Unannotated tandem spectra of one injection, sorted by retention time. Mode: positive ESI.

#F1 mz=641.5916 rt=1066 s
big peaks | 355.3806; 359.2233; 623.6693
mid-size peaks | 265.2764; 269.2824; 303.1876; 311.3350; 313.1768; 337.3764; 339.2638; 340.1869; 361.2759; 467.3593; 549.4988
small peaks | 198.9540; 305.1431; 360.4033; 499.4114; 541.5012

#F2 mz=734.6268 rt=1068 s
big peaks | 183.9505; 437.3140; 463.3708; 573.4083; 717.4984
mid-size peaks | 435.4221; 439.3690; 465.3435; 601.5607; 699.5840
small peaks | 466.2228; 519.4213

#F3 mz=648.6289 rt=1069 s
big peaks | 630.4934
mid-size peaks | 264.3094; 384.4669; 442.2035; 618.3943
small peaks | 556.3886

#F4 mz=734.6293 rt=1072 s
big peaks | 183.9649; 437.2714; 463.3604; 573.3491; 717.5609
mid-size peaks | 435.2505; 439.4892; 572.7223; 699.6953
small peaks | 244.9509; 418.4716; 461.4184; 465.4681; 493.7296; 519.4897; 543.4578; 601.2712; 601.8237

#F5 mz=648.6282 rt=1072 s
big peaks | 630.5969
mid-size peaks | 264.2873; 618.5115
small peaks | 574.5334

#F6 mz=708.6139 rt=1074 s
big peaks | 411.2997; 435.2652; 437.3083; 463.3166; 547.3806; 575.4370
mid-size peaks | 263.0779; 409.3712; 465.3128; 491.3311; 519.4105; 663.3657; 691.4605
small peaks | 439.3685

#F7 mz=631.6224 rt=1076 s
big peaks | 264.1944; 612.5043
mid-size peaks | 262.2244; 265.2173; 282.2208; 600.4083; 613.4950
small peaks | 293.2323; 601.3827

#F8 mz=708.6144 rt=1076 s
big peaks | 411.2775; 435.3039; 437.2956; 463.2824; 547.4078; 575.4303
mid-size peaks | 263.1703; 409.3127; 439.3095; 465.3884; 491.3374; 519.3923; 663.3283; 691.4035
small peaks | 521.5001; 673.4300

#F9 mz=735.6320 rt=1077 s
big peaks | 183.9714; 438.3408; 463.3273; 464.3650; 574.5340; 718.4241
mid-size peaks | 185.1214; 435.3582; 437.2815; 466.4186; 573.4016; 700.5197
small peaks | 436.3184; 439.3262; 465.3821; 492.3551; 520.3973; 548.4669; 602.1457; 602.6871; 719.0665

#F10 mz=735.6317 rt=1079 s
big peaks | 437.2824; 438.2701; 463.3209; 464.3256; 573.4633; 574.4393; 718.4543
mid-size peaks | 183.9939; 436.2966; 440.2592; 466.4758; 602.5214; 700.4864
small peaks | 435.2121; 439.2796; 462.3255; 465.3796; 520.4765; 546.5475; 548.5565

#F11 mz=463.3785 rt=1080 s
big peaks | 120.9568; 126.9373; 135.0232; 149.0190; 163.0228; 175.0554; 201.0706; 245.1189; 263.1600; 319.2185
mid-size peaks | 106.9301; 109.0146; 118.9669; 122.9584; 131.0669; 132.9812; 137.0077; 145.1190; 147.0101; 159.0096; 161.0479; 171.0096; 173.0369; 177.0621; 185.0096; 189.0380; 191.1046; 199.0606; 203.0583; 213.1223; 235.0922; 237.1960; 249.1471; 283.1922; 301.2132; 389.3105

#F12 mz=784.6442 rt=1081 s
big peaks | 184.0419; 439.4774; 463.4158; 487.4042; 597.4866; 767.5304
mid-size peaks | 185.2378; 197.0667; 361.4178; 417.3521; 475.4294; 489.3014; 517.3967; 545.4375; 555.2531; 559.3511; 569.3133; 595.6226; 623.4540; 749.1714
small peaks | 491.4295; 639.4449; 725.5764

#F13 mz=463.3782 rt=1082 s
big peaks | 120.9471; 126.9459; 135.0100; 149.0117; 163.0222; 175.0748; 201.0385; 245.1713; 263.1659; 319.1877
mid-size peaks | 106.9321; 108.9644; 118.9555; 122.9575; 130.9968; 132.9604; 136.9831; 144.9921; 146.9461; 151.1217; 159.0428; 161.0609; 165.0398; 170.9982; 173.0270; 177.0591; 185.0795; 189.0206; 199.0721; 203.1436; 235.2186; 237.0990; 249.1511; 283.1727; 301.1943; 389.3375

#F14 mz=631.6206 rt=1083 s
big peaks | 264.2262; 612.5081
mid-size peaks | 262.1998; 265.2168; 282.2312; 600.4208; 613.5114
small peaks | 293.1939; 601.3713

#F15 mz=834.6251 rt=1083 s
big peaks | 489.5130; 569.2045; 651.6168; 747.6329; 775.4775; 817.7100
mid-size peaks | 207.9117; 267.1622; 281.1457; 293.2666; 337.2831; 341.1539; 355.2289; 367.3610; 419.4469; 491.2867; 506.5256; 515.2817; 527.7725; 535.6439; 537.4351; 539.5997; 553.4236; 563.4537; 567.4228; 593.6443; 594.7688; 595.6863; 599.7200; 619.4521; 647.4946; 654.8527; 771.8595; 774.4203; 799.8285; 816.9513

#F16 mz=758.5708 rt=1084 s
big peaks | 183.9667; 741.5269
mid-size peaks | 461.4030; 463.4535; 571.3300; 597.4100; 723.5937
small peaks | 437.3762; 573.4923

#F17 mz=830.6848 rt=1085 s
big peaks | 599.4446; 771.4696; 813.5361
mid-size peaks | 429.1674; 515.4549; 533.2614; 557.3956; 573.5342; 575.5530; 601.5649; 647.4960; 770.7769; 787.4924; 795.5574; 812.5314
small peaks | 574.6124; 597.5614; 630.5500; 743.3533; 801.7709

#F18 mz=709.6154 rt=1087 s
big peaks | 411.2900; 412.2922; 435.2649; 436.3477; 438.3575; 463.3624; 464.3583; 547.4168; 548.4098; 576.4320; 692.3957
mid-size peaks | 263.2006; 264.3118; 410.3835; 437.2793; 466.3583; 492.4474; 520.5230; 575.4128; 664.3441
small peaks | 409.2902; 440.3091; 491.3890; 519.4328; 674.5516

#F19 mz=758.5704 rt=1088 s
big peaks | 183.9883; 741.4763
mid-size peaks | 437.4633; 461.2678; 463.3155; 571.3965; 597.4162; 723.4636
small peaks | 487.4555; 491.4064; 517.3983; 573.4358

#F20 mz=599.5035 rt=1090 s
big peaks | 263.1560; 313.1822; 319.1964; 337.2217; 525.3961
mid-size peaks | 145.0083; 146.9834; 149.0054; 157.0298; 159.0033; 161.0255; 163.0166; 171.0284; 173.0747; 175.0496; 177.0610; 185.0305; 189.0759; 191.0392; 199.0119; 201.1039; 203.1140; 221.1526; 235.0879; 243.1239; 245.1403; 249.1805; 261.2661; 301.3024; 317.2034; 339.2159; 507.5165; 543.4291; 581.5742
small peaks | 213.1075; 335.3423

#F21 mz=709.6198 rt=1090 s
big peaks | 411.2994; 412.3416; 435.3333; 436.2625; 438.4047; 463.3596; 464.3365; 547.4469; 548.4033; 576.5504
mid-size peaks | 263.1317; 437.3510; 465.4377; 466.3826; 492.4401; 520.3357; 575.4783; 674.6521; 691.7056; 692.4540
small peaks | 264.1327; 319.1072; 410.3117; 491.3804; 519.5376; 522.6035; 664.0046; 664.6561

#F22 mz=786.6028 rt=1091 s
big peaks | 183.9928; 768.5067
mid-size peaks | 439.3309; 440.3086; 464.3165; 489.3265; 598.4310; 599.4452; 769.5164
small peaks | 463.2839; 491.3863; 597.4469; 600.4258; 624.4750

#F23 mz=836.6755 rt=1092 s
big peaks | 569.4235; 595.3433; 597.4743; 777.5226; 819.4753
mid-size peaks | 293.2267; 317.2827; 335.2474; 337.2343; 489.1095; 490.2906; 491.4220; 515.4148; 517.3705; 539.2463; 541.2971; 543.3792; 555.4050; 556.4341; 567.4230; 571.4476; 621.5000; 622.3552; 651.4891; 695.8439; 801.4913; 836.6674
small peaks | 263.2321; 267.2734; 465.4284; 534.3922; 542.3066; 552.4242; 553.4373; 596.6262; 776.7783

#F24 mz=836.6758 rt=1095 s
big peaks | 595.3412; 819.5409
mid-size peaks | 335.1625; 337.1790; 367.4167; 491.3465; 539.4666; 541.4357; 543.3563; 553.4245; 569.3582; 571.3030; 597.4553; 621.4645; 649.5107; 651.4160; 777.4651; 801.5837
small peaks | 215.0699; 243.3025; 490.3536; 517.4121; 537.3723; 555.4707; 593.4955; 622.4342; 735.7180; 818.4731; 835.0902

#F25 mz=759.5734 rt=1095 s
big peaks | 183.9473
mid-size peaks | 423.2563; 424.6846; 503.5985; 603.5891; 604.6445; 742.7295
small peaks | 185.0439; 337.1412

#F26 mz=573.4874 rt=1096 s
big peaks | 149.0089; 163.0097; 219.1342; 237.1287; 245.1547; 263.1140; 311.1890; 313.1933; 317.2030; 319.1752; 337.3131; 499.4461
mid-size peaks | 133.0731; 134.9521; 144.9549; 147.0968; 159.0418; 161.0558; 173.1563; 175.0494; 176.9989; 189.1003; 191.0142; 201.1342; 203.0773; 221.1636; 235.1328; 243.1396; 249.1937; 261.1555; 293.1808; 301.1798; 339.3459; 481.4003; 517.5406; 555.5956

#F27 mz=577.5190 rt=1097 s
big peaks | 239.0503; 247.1582; 265.1989; 313.2184
mid-size peaks | 134.9734; 137.0229; 149.0824; 151.0115; 163.0030; 164.9955; 221.0547; 264.1853; 297.2938; 320.2090; 321.2219; 503.4019
small peaks | 152.9868; 176.9904; 237.1603; 245.1688; 263.2084; 319.2808

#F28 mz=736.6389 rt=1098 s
big peaks | 438.3115; 439.3254; 463.3699; 464.3801; 465.3400; 574.5028; 575.4501; 719.4164
mid-size peaks | 437.3102; 440.3420; 573.4765; 603.4045; 701.4852
small peaks | 436.3348; 462.3096; 466.2935; 467.3324; 521.4807; 547.4446; 718.3603

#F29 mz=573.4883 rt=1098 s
big peaks | 135.0062; 149.0102; 162.9983; 175.0381; 219.0796; 237.1161; 245.1375; 263.1558; 311.2047; 313.2433; 317.2367; 319.2388; 337.2089; 499.4240
mid-size peaks | 132.9800; 144.9673; 146.9962; 151.1009; 157.0020; 159.0901; 161.0050; 171.0876; 173.0036; 177.0565; 189.0040; 213.1587; 235.0414; 243.1534; 249.1179; 261.1815; 293.2545; 301.1986; 339.2019; 481.3549; 517.4197; 555.3474

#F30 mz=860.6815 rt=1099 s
big peaks | 515.2921; 567.3981; 595.4502; 843.5176
mid-size peaks | 257.2914; 293.1856; 309.2255; 311.3024; 335.1820; 337.2881; 539.3621; 541.0909; 541.6122; 543.2891; 561.3408; 563.3706; 565.4593; 591.1447; 593.3428; 597.5844; 619.4295; 621.4452; 645.4603; 801.5352; 825.5174; 842.4332
small peaks | 229.2194; 241.1160; 258.9824; 305.2858; 315.2514; 489.4598; 513.5772; 517.4471; 604.4344; 647.3699

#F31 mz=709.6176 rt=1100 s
big peaks | 411.2752; 412.3055; 435.2448; 436.2898; 438.3242; 463.3177; 464.3299; 547.4230; 548.4905; 576.4459
mid-size peaks | 263.1050; 409.2714; 437.4076; 465.3330; 466.4250; 492.3396; 520.5011; 575.4120; 664.1391; 692.3566
small peaks | 246.1846; 264.1372; 410.4948; 440.4262; 491.3884; 494.5722; 519.5190; 522.5097; 565.2756

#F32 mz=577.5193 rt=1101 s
big peaks | 238.9998; 247.1772; 265.2022; 313.1644
mid-size peaks | 134.9861; 149.0297; 150.9941; 163.0206; 165.0659; 264.1932; 320.2038; 321.2431; 503.3697
small peaks | 136.9589; 153.1363; 177.1689; 221.1955; 263.0829; 297.3077; 319.2412

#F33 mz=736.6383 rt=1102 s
big peaks | 439.3196; 463.3260; 464.3602; 465.3645; 574.5049; 575.4727; 719.4577
mid-size peaks | 436.3919; 437.3467; 438.3012; 466.3535; 573.4845; 603.4106; 701.4851
small peaks | 440.2599; 441.3518; 461.3336; 462.3721; 467.3392; 519.3527; 521.3748; 549.4510; 602.4963; 718.5679

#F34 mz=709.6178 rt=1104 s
big peaks | 411.2537; 412.2811; 435.2592; 436.3057; 463.3789; 464.3920; 548.4553; 576.4203; 692.3121
mid-size peaks | 264.2404; 410.3582; 437.3512; 438.4062; 466.4004; 491.2250; 520.4467; 547.3559; 575.5799
small peaks | 263.2072; 409.1337; 439.4243; 440.3063; 492.1099; 664.3177; 693.0235

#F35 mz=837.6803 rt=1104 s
big peaks | 820.5077
mid-size peaks | 337.3191; 338.2029; 491.4642; 492.3507; 539.4383; 540.2729; 541.4980; 542.3811; 543.4445; 544.4218; 555.3981; 569.3831; 570.3975; 571.4061; 572.4396; 581.4025; 595.4667; 596.3984; 597.4800; 598.5442; 600.5693; 622.5734; 652.6359; 802.4412
small peaks | 311.1351; 335.2068; 339.0551; 517.3215; 518.2764; 557.5153; 568.4083; 594.3240; 623.4424

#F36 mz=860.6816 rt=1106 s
big peaks | 515.3237; 567.3549; 595.4187; 843.5054
mid-size peaks | 255.2101; 293.2947; 309.2155; 311.1884; 335.1744; 337.1864; 517.4442; 539.4623; 541.2950; 543.3821; 561.5021; 563.4112; 565.3979; 591.4812; 593.3781; 597.3400; 617.4591; 619.4374; 621.4127; 645.4622; 647.5038; 801.4263; 825.5687; 842.6830
small peaks | 269.2299; 291.2670; 313.2284; 571.5988; 575.7095; 587.4409; 603.4734; 646.4469

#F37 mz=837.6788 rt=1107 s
big peaks | 596.3913; 820.5208
mid-size peaks | 337.2189; 338.1660; 491.3541; 492.3999; 539.3619; 540.3520; 541.4276; 542.4700; 543.3604; 544.5135; 569.4067; 570.3671; 571.4274; 572.5093; 595.4496; 597.4413; 598.4131; 622.4105; 652.4649; 802.6143; 819.5378
small peaks | 311.2768; 312.1411; 335.2637; 515.3777; 516.3248; 517.3996; 518.3328; 568.4349; 581.4289; 594.4731; 621.3999; 778.4978

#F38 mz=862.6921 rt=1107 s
big peaks | 595.3664; 597.3746; 845.5572
mid-size peaks | 337.3106; 493.3625; 517.3909; 565.3963; 567.4006; 569.5134; 593.4415; 619.3920; 621.4278
small peaks | 311.2757; 335.2971; 515.3578; 581.5691; 582.4698; 599.4202; 622.5415; 817.1107; 827.6445

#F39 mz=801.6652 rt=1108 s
big peaks | 184.0792; 387.3834; 445.4962; 463.5685; 465.5181; 471.5309; 521.3740; 545.3688; 575.2847; 575.8174; 717.1940
mid-size peaks | 239.1344; 340.4080; 392.0909; 395.2284; 401.4926; 461.5059; 473.5347; 489.5393; 498.4066; 499.5067; 518.4118; 519.9045; 527.7273; 529.5864; 538.7770; 539.3553; 547.5178; 573.5013; 597.5937; 601.6863; 657.4052; 665.4977
small peaks | 313.3636; 318.2727; 533.7273

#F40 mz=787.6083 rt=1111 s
big peaks | 183.9511; 770.5516
mid-size peaks | 185.0940; 441.3751; 489.3592; 490.3802; 599.4050; 600.4100; 752.3875; 769.5139
small peaks | 440.4166; 491.3345; 492.3992; 545.4542; 572.4423; 597.2493; 598.4990; 626.4631

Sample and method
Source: Mus musculus
MS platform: LTQ-FT Thermo Scientific
Study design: Lipid droplets were isolated from hepatocytes of mice that were fed normal chow, fasted, or fed a high-fat diet. Lipidomic profiles of triacylglycerols and phospholipids were compared to see how nutritional stress changes the lipid droplet lipidome.
This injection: genotype: wild type; method: phospholipid positive mode LC-MS, FT-ICR; material: hepatocyte lipid droplets; treatment: fasted, normal chow diet
Dataset: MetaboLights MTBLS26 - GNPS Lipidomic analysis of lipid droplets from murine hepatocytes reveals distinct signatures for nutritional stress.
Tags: murine
Accession: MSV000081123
